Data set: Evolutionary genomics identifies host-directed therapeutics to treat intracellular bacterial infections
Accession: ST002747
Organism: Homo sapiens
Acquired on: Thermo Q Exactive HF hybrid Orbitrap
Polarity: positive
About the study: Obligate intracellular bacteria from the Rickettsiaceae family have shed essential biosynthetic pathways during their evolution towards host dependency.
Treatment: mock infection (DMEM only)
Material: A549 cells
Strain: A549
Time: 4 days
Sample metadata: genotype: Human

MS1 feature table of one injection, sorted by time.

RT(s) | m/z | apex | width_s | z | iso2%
410 | 120.081 | 2.5e6 | 3 | 1 | -
410 | 733.996 | 2.4e6 | 10 | 1 | 81
410 | 731.999 | 2.0e6 | 10 | 1 | -
410 | 574.986 | 2.7e5 | 7 | - | -
410 | 583.454 | 2.5e5 | 6 | - | -
411 | 128.131 | 1.3e6 | 3 | 1 | -
411 | 730.002 | 1.0e6 | 10 | 1 | -
411 | 173.130 | 4.8e5 | 5 | - | -
411 | 572.989 | 3.1e5 | 7 | - | -
411 | 358.979 | 2.6e5 | 9 | - | -
411 | 194.117 | 3.0e5 | 3 | - | -
411 | 573.988 | 2.9e5 | 8 | - | -
412 | 754.925 | 1.3e6 | 6 | 1 | 84
412 | 752.928 | 1.1e6 | 6 | - | -
412 | 750.931 | 5.7e5 | 6 | - | -
412 | 584.452 | 2.3e5 | 6 | - | -
412 | 118.065 | 2.1e6 | 5 | - | -
412 | 252.045 | 2.1e6 | 6 | 1 | 9
412 | 758.919 | 7.3e5 | 6 | 1 | 40
412 | 779.849 | 3.5e5 | 5 | - | -
412 | 262.758 | 3.2e5 | 5 | - | -
412 | 234.125 | 2.9e5 | 6 | 1 | 9
412 | 122.924 | 2.6e5 | 6 | - | -
413 | 116.891 | 1.2e6 | 5 | - | -
413 | 188.825 | 6.9e5 | 5 | - | -
413 | 775.855 | 5.8e5 | 5 | - | -
413 | 777.852 | 5.0e5 | 5 | - | -
413 | 186.828 | 8.6e5 | 5 | - | -
413 | 773.857 | 4.8e5 | 5 | - | -
413 | 260.761 | 2.8e5 | 4 | - | -
413 | 771.860 | 2.3e5 | 5 | - | -
414 | 79.990 | 6.5e5 | 3 | - | -
414 | 737.990 | 1.1e6 | 10 | - | -
414 | 91.966 | 2.5e5 | 9 | - | -
415 | 728.004 | 2.4e5 | 9 | - | -
415 | 106.086 | 1.9e6 | 4 | - | -
415 | 562.524 | 3.2e5 | 4 | - | -
415 | 563.523 | 2.8e5 | 11 | - | -
415 | 564.522 | 2.5e5 | 4 | - | -
416 | 158.117 | 9.0e5 | 4 | 1 | -
416 | 100.076 | 7.6e5 | 5 | - | -
416 | 717.060 | 2.1e6 | 5 | 1 | 41
416 | 709.072 | 1.9e6 | 5 | 1 | -
416 | 86.096 | 5.1e5 | 2 | - | -
416 | 552.060 | 4.8e5 | 4 | - | -
416 | 707.075 | 4.6e5 | 4 | 1 | -
416 | 338.050 | 3.8e5 | 5 | - | -
416 | 554.057 | 3.7e5 | 4 | 1 | 26
416 | 553.058 | 3.7e5 | 4 | - | -
416 | 499.056 | 3.4e5 | 4 | - | -
416 | 444.056 | 3.2e5 | 5 | - | -
416 | 340.047 | 2.9e5 | 5 | - | -
416 | 551.061 | 2.9e5 | 4 | - | -
416 | 721.055 | 2.7e5 | 5 | - | -
416 | 177.043 | 2.6e5 | 5 | - | -
416 | 501.054 | 2.4e5 | 5 | - | -
416 | 179.040 | 2.4e5 | 5 | - | -
417 | 446.053 | 3.6e5 | 4 | 1 | -
418 | 118.065 | 2.5e6 | 2 | - | -
420 | 244.093 | 4.3e5 | 5 | - | -
420 | 112.050 | 3.3e5 | 5 | - | -
420 | 134.027 | 1.6e6 | 3 | - | -
420 | 113.107 | 1.4e6 | 5 | 1 | -
420 | 114.893 | 8.1e5 | 8 | - | -
420 | 102.128 | 6.2e5 | 28 | - | -
420 | 88.022 | 3.5e5 | 1 | - | -
420 | 336.690 | 3.2e5 | 2 | - | -
420 | 295.165 | 2.6e5 | 6 | - | -
420 | 262.758 | 2.3e5 | 3 | - | -
421 | 112.896 | 2.8e6 | 8 | - | -
421 | 100.076 | 1.3e6 | 5 | - | -
421 | 252.045 | 8.2e5 | 7 | 1 | -
421 | 114.091 | 6.9e5 | 28 | - | -
421 | 162.076 | 5.6e5 | 13 | - | -
421 | 119.068 | 4.2e5 | 31 | - | -
421 | 72.081 | 3.4e5 | 31 | - | -
421 | 79.990 | 2.9e5 | 7 | - | -
421 | 756.921 | 2.2e5 | 3 | - | -
422 | 74.096 | 2.1e6 | 5 | - | -
422 | 242.079 | 5.4e5 | 3 | - | -
422 | 203.305 | 2.5e5 | 4 | - | -
422 | 204.945 | 2.4e5 | 3 | - | -
423 | 85.028 | 1.7e6 | 4 | 1 | -
423 | 100.076 | 1.6e6 | 3 | - | -
423 | 205.121 | 1.0e6 | 4 | - | -
423 | 206.135 | 8.1e5 | 4 | - | -
423 | 196.180 | 2.4e5 | 2 | - | -
423 | 258.108 | 4.1e5 | 4 | - | -
424 | 77.039 | 2.7e5 | 10 | - | -
424 | 243.170 | 3.6e5 | 4 | - | -
425 | 186.069 | 4.7e5 | 3 | - | -
425 | 214.100 | 5.6e5 | 11 | - | -
425 | 77.039 | 3.2e5 | 21 | - | -
425 | 106.086 | 2.6e6 | 8 | 1 | -
425 | 119.081 | 6.7e5 | 3 | - | -
425 | 214.102 | 4.8e5 | 8 | - | -
426 | 428.204 | 2.5e5 | 4 | 1 | -
426 | 313.096 | 4.5e5 | 4 | 1 | -
427 | 74.097 | 1.6e6 | 2 | - | -
427 | 146.980 | 1.1e6 | 20 | - | -
